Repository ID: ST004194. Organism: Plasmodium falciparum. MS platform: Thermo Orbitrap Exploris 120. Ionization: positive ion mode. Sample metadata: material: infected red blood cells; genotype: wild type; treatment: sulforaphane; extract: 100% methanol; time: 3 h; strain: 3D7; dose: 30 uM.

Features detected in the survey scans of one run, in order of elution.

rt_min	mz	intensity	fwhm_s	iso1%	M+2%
9.03	991.214	4.6e5	21	-	-
9.03	491.300	4.4e5	17	-	-
9.03	905.680	3.2e5	15	63	-
9.03	358.073	3.1e5	16	-	-
9.03	440.098	3.1e5	11	-	-
9.03	855.350	3.0e5	16	-	-
9.03	121.281	2.8e5	15	-	-
9.03	699.256	2.8e5	27	-	-
9.04	90.091	2.3e6	13	-	-
9.04	485.155	9.6e5	11	-	-
9.04	261.145	9.0e5	15	-	-
9.04	133.133	7.3e5	33	-	-
9.04	445.139	3.1e5	15	-	-
9.04	855.727	3.1e5	14	-	-
9.04	435.332	2.7e5	21	-	-
9.04	172.025	2.7e5	9	-	-
9.04	186.112	2.5e5	17	-	-
9.06	243.063	1.1e6	19	26	-
9.06	485.081	7.8e5	13	25	-
9.07	179.035	3.9e5	9	-	-
9.07	422.087	3.2e5	17	-	-
9.07	626.234	2.6e5	53	-	-
9.07	107.693	2.5e5	14	-	-
9.07	285.743	2.3e5	11	-	-
9.07	721.324	2.3e5	10	-	-
9.07	679.463	2.2e5	6	-	-
9.07	507.089	2.2e5	25	-	-
9.09	356.077	2.4e6	17	-	-
9.09	697.211	1.2e6	25	-	-
9.09	410.087	7.3e5	18	-	-
9.09	421.121	7.2e5	12	-	-
9.09	679.548	4.7e5	5	-	-
9.09	274.103	3.8e5	15	-	-
9.09	467.109	3.6e5	15	-	-
9.09	970.732	3.3e5	7	-	-
9.09	945.151	2.8e5	12	-	-
9.09	680.014	2.3e5	17	-	-
9.09	409.231	2.3e5	74	-	-
9.10	211.064	3.1e5	17	-	-
9.10	244.061	3.0e5	5	-	-
9.10	71.990	2.8e5	37	-	-
9.12	470.096	5.0e5	16	-	-
9.12	679.481	4.3e5	20	-	-
9.12	699.206	2.6e5	11	-	-
9.12	116.033	2.5e5	44	-	-
9.13	720.320	6.1e5	13	-	-
9.13	614.181	4.7e5	55	-	-
9.13	509.097	4.5e5	26	-	-
9.13	969.732	3.9e5	9	-	-
9.13	589.167	3.5e5	16	-	-
9.13	357.080	2.8e5	20	-	-
9.13	437.099	2.8e5	14	-	-
9.15	485.162	5.0e5	5	-	-
9.15	855.601	3.8e5	13	-	-
9.15	542.428	3.1e5	21	-	-
9.15	212.023	2.3e5	10	-	-
9.16	136.079	2.8e5	20	-	-
9.16	225.196	2.3e5	15	-	-
9.18	198.124	1.9e6	12	-	-
9.18	400.244	5.4e5	46	-	-
9.18	679.550	4.8e5	5	-	-
9.18	810.133	3.5e5	9	-	-
9.18	472.376	2.7e5	145	-	-
9.19	206.103	6.3e5	7	-	-
9.19	226.180	3.6e5	42	-	-
9.19	791.563	2.7e5	7	-	-
9.19	262.103	2.5e5	16	-	-
9.19	684.381	2.4e5	8	-	-
9.21	428.206	9.8e5	33	26	-
9.21	380.149	5.4e5	15	-	-
9.21	310.176	3.8e5	7	-	-
9.22	130.086	1.2e6	4	-	-
9.22	855.350	4.1e5	4	-	-
9.22	340.273	3.5e5	10	-	-
9.22	365.207	2.9e5	55	-	-
9.22	349.274	2.9e5	33	-	-
9.24	112.050	4.9e5	12	-	-
9.24	229.182	2.5e5	18	-	-
9.24	615.185	2.4e5	8	-	-
9.24	526.874	2.3e5	64	-	-
9.25	340.245	6.0e5	8	-	-
9.25	212.088	5.8e5	15	-	-
9.25	270.145	4.8e5	18	-	-
9.27	617.180	2.1e6	54	-	-
9.27	244.093	8.6e5	14	-	-
9.27	213.095	5.2e5	11	-	-
9.27	366.133	4.9e5	13	-	-
9.27	760.312	4.8e5	5	-	-
9.30	455.181	3.6e5	10	-	-
9.32	112.087	9.9e5	108	-	-
9.32	211.180	4.6e5	88	-	-
9.32	218.114	3.6e5	20	-	-
9.32	315.159	2.5e5	27	-	-
9.33	227.114	2.0e6	16	13	-
9.33	177.087	5.2e5	20	-	-
9.33	260.197	3.4e5	19	-	-
9.33	340.774	2.5e5	19	-	-
9.33	464.334	2.4e5	18	-	-
9.35	469.142	6.9e5	16	23	-
9.35	760.537	5.8e5	5	-	-
9.35	129.102	5.4e5	21	-	-
9.35	160.097	4.2e5	15	-	-
9.35	402.235	2.3e5	13	-	-
9.36	227.168	3.7e5	16	-	-
9.36	827.265	3.1e5	59	-	-
9.38	340.246	7.8e5	31	27	-
9.38	647.172	3.9e5	18	-	-
9.38	556.237	3.1e5	14	-	-
9.42	384.180	6.7e5	11	-	-
9.42	340.272	6.3e5	27	-	-
9.42	672.344	4.1e5	19	-	-
9.42	100.076	3.7e5	24	-	-
9.42	684.783	3.3e5	15	-	-
9.42	192.123	3.3e5	24	-	-
9.42	227.168	3.2e5	11	-	-
9.42	351.176	3.0e5	9	-	-
9.42	453.317	2.8e5	15	-	-
9.42	855.475	2.4e5	13	-	-
9.44	95.060	1.2e6	75	-	-
9.44	343.307	3.1e5	10	-	-
9.44	684.883	2.9e5	7	-	-
9.44	512.296	2.5e5	8	-	-
9.44	855.600	2.3e5	8	-	-
9.44	131.083	2.2e5	6	-	-
9.45	253.130	1.2e6	16	-	-
9.45	213.123	1.0e6	107	-	-
9.45	204.087	8.0e5	23	-	-
9.45	356.255	7.4e5	12	-	-
9.45	502.312	6.2e5	12	22	-
9.45	106.086	5.7e5	108	-	-
9.45	808.588	5.1e5	11	-	-
9.45	186.076	3.0e5	26	-	-
9.45	331.254	2.9e5	9	-	-
9.47	176.128	1.9e6	13	10	-
9.47	745.256	1.5e6	12	53	11
9.47	247.129	1.5e6	16	14	-
9.47	75.613	1.4e6	116	-	-
9.47	472.252	1.2e6	13	18	-
9.47	418.291	1.1e6	64	-	-
9.47	453.327	1.0e6	27	-	-
9.47	453.364	9.3e5	156	27	-
9.47	198.089	9.0e5	15	-	-
9.47	222.112	8.6e5	76	-	-
9.47	424.187	7.5e5	20	18	-
9.47	149.128	7.2e5	61	-	-
9.47	213.095	6.7e5	16	-	-
9.47	679.550	5.8e5	28	-	-
9.47	582.423	4.5e5	14	-	-
9.47	453.371	4.4e5	63	-	-
9.47	464.218	3.9e5	12	-	-
9.47	146.081	3.6e5	19	-	-
9.47	950.822	3.4e5	4	-	-
9.47	355.223	3.2e5	70	-	-
9.47	402.144	2.9e5	24	-	-
9.47	75.725	2.6e5	156	-	-
9.47	679.561	2.4e5	29	-	-
9.47	736.577	2.3e5	12	-	-
9.47	389.812	2.2e5	41	-	-
9.47	516.328	2.2e5	13	-	-
9.48	506.225	1.4e6	14	-	-
9.48	348.773	6.3e5	38	-	-
9.48	227.183	3.9e5	32	-	-
9.48	227.182	3.0e5	35	-	-
9.48	760.759	3.0e5	16	-	-
9.48	672.845	2.7e5	21	-	-
9.48	185.128	2.5e5	18	-	-
9.50	357.213	2.3e5	16	-	-
9.50	453.378	2.2e5	28	-	-
9.51	277.229	2.9e5	12	-	-
9.51	809.591	2.3e5	20	-	-
9.51	333.169	2.3e5	15	-	-
9.53	349.265	1.5e6	118	-	-
9.53	453.323	8.6e5	242	-	-
9.53	212.088	7.5e5	16	-	-
9.53	260.113	7.4e5	22	-	-
9.53	445.165	6.0e5	24	-	-
9.53	202.217	3.7e5	45	-	-
9.53	340.277	2.9e5	7	-	-
9.53	340.747	2.7e5	27	-	-
9.53	783.573	2.5e5	33	-	-
9.54	571.309	6.3e5	15	-	-
9.54	507.228	4.0e5	13	-	-
9.54	633.263	3.9e5	15	48	-
9.54	842.345	2.3e5	50	-	-
9.54	361.172	2.2e5	14	-	-
9.56	717.313	5.5e5	16	36	-
9.56	684.582	4.1e5	12	-	-
9.57	733.256	1.5e6	13	45	-
9.57	428.178	9.6e5	11	17	-
9.57	212.089	8.2e5	16	-	-
9.57	332.076	6.9e5	14	-	-
9.57	500.297	3.2e5	11	-	-
9.57	244.079	3.1e5	27	-	-
9.59	189.123	6.2e5	13	-	-
9.59	223.075	4.5e5	11	-	-
9.59	412.797	3.3e5	41	53	-
9.59	147.076	2.6e5	15	-	-
9.61	194.085	8.4e5	44	-	-
9.61	212.101	6.7e5	25	-	-
9.61	147.113	4.4e5	63	-	-
